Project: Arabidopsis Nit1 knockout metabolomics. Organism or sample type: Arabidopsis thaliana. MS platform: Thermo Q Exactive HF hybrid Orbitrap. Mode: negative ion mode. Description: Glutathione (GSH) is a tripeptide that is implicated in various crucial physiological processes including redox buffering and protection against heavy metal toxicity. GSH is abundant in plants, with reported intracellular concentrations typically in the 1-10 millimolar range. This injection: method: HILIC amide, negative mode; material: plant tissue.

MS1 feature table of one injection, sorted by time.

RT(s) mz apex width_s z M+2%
381 71.012 3.0e5 6 - -
381 166.050 2.7e5 2 - -
381 514.157 2.2e6 2 1 -
381 531.100 1.4e6 7 1 -
381 129.018 9.5e5 7 - -
381 468.151 9.0e5 2 - -
381 99.007 8.8e5 5 - -
381 341.078 3.0e5 7 - -
381 531.147 2.5e5 2 - -
382 361.114 2.8e5 3 - -
382 406.101 8.4e5 2 1 -
382 601.158 3.9e5 2 - -
382 213.078 3.6e5 12 - -
383 150.041 1.0e6 2 1 -
383 666.245 7.6e5 3 1 -
383 427.198 4.4e5 3 1 -
383 200.056 2.7e5 15 - -
383 189.030 2.6e5 3 - -
383 139.983 6.3e5 3 - -
383 89.023 3.6e5 8 - -
384 179.055 3.4e5 15 - -
384 481.059 1.9e6 2 1 7
384 617.262 9.4e5 3 1 8
384 812.320 5.4e5 3 1 12
384 672.219 2.8e5 2 1 -
384 423.094 2.2e6 4 1 4
384 99.008 9.6e5 2 - -
384 353.109 4.2e5 3 - -
384 528.176 3.8e5 2 1 -
385 335.135 4.9e5 3 1 -
386 228.037 1.3e6 8 - -
386 804.204 1.3e6 4 1 16
386 99.008 1.0e6 2 - -
386 658.240 3.6e5 6 1 -
386 258.062 3.4e5 4 1 -
386 185.031 2.6e5 10 - -
387 609.147 2.0e6 5 1 9
387 351.120 1.1e6 3 1 -
387 323.135 5.4e5 3 1 -
387 223.097 4.0e5 4 1 -
